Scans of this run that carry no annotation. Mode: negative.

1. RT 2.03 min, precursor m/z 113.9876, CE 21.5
peaks <- data.frame(m_z = c(69.9976, 68.9942, 97.9299, 113.9877, 90.9441, 89.0629),
  rel = c(100, 91, 62, 19, 4, 3))

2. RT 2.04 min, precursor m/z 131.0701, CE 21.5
peaks <- data.frame(m_z = c(113.9249, 99.9244, 87.0435, 131.0701, 85.0645, 98.9378, 81.0061, 97.0792),
  rel = c(100, 52, 32, 23, 8, 8, 4, 4))

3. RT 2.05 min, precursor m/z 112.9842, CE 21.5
peaks <- data.frame(m_z = c(68.9942, 112.9842),
  rel = c(100, 10))

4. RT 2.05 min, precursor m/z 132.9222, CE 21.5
peaks <- data.frame(m_z = c(115.9194, 132.9222, 100.9322, 116.9196),
  rel = c(100, 19, 10, 5))

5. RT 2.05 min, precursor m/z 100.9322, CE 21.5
peaks <- data.frame(m_z = c(100.9322, 100.9247, 99.9244, 100.9635, 100.8976),
  rel = c(100, 29, 29, 1, 1))

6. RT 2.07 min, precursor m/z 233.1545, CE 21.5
peaks <- data.frame(m_z = c(233.1545, 83.0488),
  rel = c(100, 1))

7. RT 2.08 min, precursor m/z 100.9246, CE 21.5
peaks <- data.frame(m_z = c(100.9322, 100.9246, 99.9244, 100.9668, 100.9008),
  rel = c(100, 45, 39, 1, 1))

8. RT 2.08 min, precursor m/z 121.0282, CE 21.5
peaks <- data.frame(m_z = c(121.0282, 94.0282, 100.9247, 59.0575),
  rel = c(100, 2, 2, 1))

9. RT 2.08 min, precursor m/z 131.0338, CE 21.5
peaks <- data.frame(m_z = c(113.9250, 99.9244, 87.0437, 131.0338, 85.0643, 98.9376, 59.0121, 112.9177, 114.9101),
  rel = c(100, 49, 25, 13, 8, 6, 5, 4, 4))

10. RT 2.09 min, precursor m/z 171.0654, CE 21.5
peaks <- data.frame(m_z = c(127.0754, 171.0651, 127.1114, 113.9249, 99.9246, 115.9189, 114.9326, 104.0001),
  rel = c(100, 54, 25, 23, 14, 13, 12, 11))

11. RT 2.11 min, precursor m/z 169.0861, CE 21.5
peaks <- data.frame(m_z = c(125.0959, 169.0861, 125.0602, 89.9940, 153.1370, 158.9899, 140.8787),
  rel = c(100, 34, 3, 3, 3, 3, 3))

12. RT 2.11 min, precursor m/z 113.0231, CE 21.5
peaks <- data.frame(m_z = c(68.9942),
  rel = c(100))

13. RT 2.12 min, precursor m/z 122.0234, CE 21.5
peaks <- data.frame(m_z = c(122.0234, 94.0285, 95.0133, 118.8793),
  rel = c(100, 22, 8, 8))

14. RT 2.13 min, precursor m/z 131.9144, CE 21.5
peaks <- data.frame(m_z = c(115.9194, 99.9244, 100.9322),
  rel = c(100, 11, 7))

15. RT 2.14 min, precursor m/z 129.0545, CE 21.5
peaks <- data.frame(m_z = c(70.9973, 99.9244, 85.0280, 129.0544, 84.9836, 71.0015, 84.9374, 69.0740),
  rel = c(100, 93, 69, 65, 41, 41, 23, 21))

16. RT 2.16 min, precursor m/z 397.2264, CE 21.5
peaks <- data.frame(m_z = c(397.2263, 229.2512, 110.9288, 173.7896),
  rel = c(100, 2, 2, 2))

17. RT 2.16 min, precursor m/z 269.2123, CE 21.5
peaks <- data.frame(m_z = c(269.2122, 79.0074),
  rel = c(100, 2))

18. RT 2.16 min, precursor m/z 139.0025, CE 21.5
peaks <- data.frame(m_z = c(69.0095, 139.0025, 111.0074, 132.1256, 78.0647, 58.9964, 50.0647),
  rel = c(100, 10, 8, 4, 4, 3, 3))

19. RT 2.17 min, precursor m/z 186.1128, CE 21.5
peaks <- data.frame(m_z = c(186.1127, 125.0960, 70.9655, 158.8922, 142.8972, 99.9243),
  rel = c(100, 71, 20, 16, 8, 6))

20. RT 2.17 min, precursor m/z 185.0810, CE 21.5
peaks <- data.frame(m_z = c(141.0909, 185.0810, 156.8937, 140.8986, 125.0955, 99.9239),
  rel = c(100, 92, 43, 28, 18, 12))

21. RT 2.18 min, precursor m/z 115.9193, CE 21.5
peaks <- data.frame(m_z = c(115.9194, 99.9243),
  rel = c(100, 11))

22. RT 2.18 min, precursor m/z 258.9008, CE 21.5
peaks <- data.frame(m_z = c(200.8582, 99.9242, 70.8931),
  rel = c(100, 4, 2))

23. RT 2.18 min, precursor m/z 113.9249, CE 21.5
peaks <- data.frame(m_z = c(113.9249, 68.9943, 69.9976, 97.9299, 70.0475, 70.0517),
  rel = c(100, 17, 14, 12, 6, 2))

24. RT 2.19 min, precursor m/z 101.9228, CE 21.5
peaks <- data.frame(m_z = c(99.9244, 101.9226),
  rel = c(100, 34))

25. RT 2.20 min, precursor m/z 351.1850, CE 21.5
peaks <- data.frame(m_z = c(351.1848, 96.9587, 96.9645, 242.8210, 160.9581, 182.0265, 76.0611),
  rel = c(100, 44, 6, 4, 4, 4, 3))

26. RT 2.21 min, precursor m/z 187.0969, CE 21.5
peaks <- data.frame(m_z = c(187.0968, 125.0958, 70.8922, 113.9248, 159.8927, 142.8969, 143.8979, 158.8920, 99.9244, 97.9298, 116.9268, 115.9198, 141.1272, 169.0863, 59.0124, 125.8677, 98.9382, 71.9150),
  rel = c(100, 50, 10, 7, 7, 5, 4, 4, 4, 4, 3, 3, 3, 3, 2, 2, 2, 2))

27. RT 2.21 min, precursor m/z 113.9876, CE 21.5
peaks <- data.frame(m_z = c(69.9974, 68.9943, 97.9298, 113.9877, 54.0550, 84.0839, 54.9521),
  rel = c(100, 79, 46, 15, 4, 4, 3))

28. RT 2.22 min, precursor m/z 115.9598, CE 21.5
peaks <- data.frame(m_z = c(99.9243, 115.9585),
  rel = c(100, 5))

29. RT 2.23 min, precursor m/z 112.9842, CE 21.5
peaks <- data.frame(m_z = c(68.9942, 112.9842),
  rel = c(100, 10))

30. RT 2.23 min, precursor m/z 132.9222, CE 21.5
peaks <- data.frame(m_z = c(115.9194, 132.9222, 100.9322, 116.9194),
  rel = c(100, 18, 9, 4))

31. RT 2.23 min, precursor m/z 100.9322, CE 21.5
peaks <- data.frame(m_z = c(100.9322, 100.9246, 99.9244, 100.9672),
  rel = c(100, 34, 32, 1))

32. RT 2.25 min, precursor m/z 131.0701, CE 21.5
peaks <- data.frame(m_z = c(113.9249, 99.9244, 87.0438, 131.0704, 85.0644, 98.9380, 63.0057, 88.9036),
  rel = c(100, 52, 24, 19, 9, 7, 4, 4))

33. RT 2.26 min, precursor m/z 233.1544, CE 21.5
peaks <- data.frame(m_z = c(233.1543, 129.0180, 83.0485, 188.9419, 199.1546, 117.1239),
  rel = c(100, 1, 1, 1, 1, 1))

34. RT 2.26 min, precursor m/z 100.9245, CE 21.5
peaks <- data.frame(m_z = c(100.9246, 83.9293),
  rel = c(100, 1))

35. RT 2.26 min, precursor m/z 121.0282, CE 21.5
peaks <- data.frame(m_z = c(121.0282, 94.0280, 100.9248, 108.8601, 71.0937, 80.9832),
  rel = c(100, 3, 3, 2, 2, 2))

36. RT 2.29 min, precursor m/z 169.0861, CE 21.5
peaks <- data.frame(m_z = c(125.0959, 169.0857, 125.0594, 97.0641, 71.0486, 52.9811, 71.9769),
  rel = c(100, 35, 5, 4, 4, 3, 3))

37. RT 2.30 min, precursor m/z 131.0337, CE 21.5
peaks <- data.frame(m_z = c(113.9249, 99.9244, 87.0437, 131.0337, 85.0643, 98.9379),
  rel = c(100, 41, 25, 10, 8, 6))

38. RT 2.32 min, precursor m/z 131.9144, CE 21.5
peaks <- data.frame(m_z = c(115.9194, 99.9244, 100.9323),
  rel = c(100, 9, 5))

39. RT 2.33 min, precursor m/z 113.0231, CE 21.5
peaks <- data.frame(m_z = c(68.9943),
  rel = c(100))

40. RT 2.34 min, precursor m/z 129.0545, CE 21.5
peaks <- data.frame(m_z = c(99.9242, 85.0280, 84.9835, 129.0545, 52.9994),
  rel = c(100, 53, 51, 38, 19))

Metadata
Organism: Solanum lycopersicum
Acquired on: Thermo Q Exactive Plus Orbitrap
Run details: material: roots; method: C30 reversed phase, negative mode; treatment: hypoxia (48 h waterlogging); extract: isopropanol/chloroform/methanol lipid extraction; strain: Moneymaker
Dataset: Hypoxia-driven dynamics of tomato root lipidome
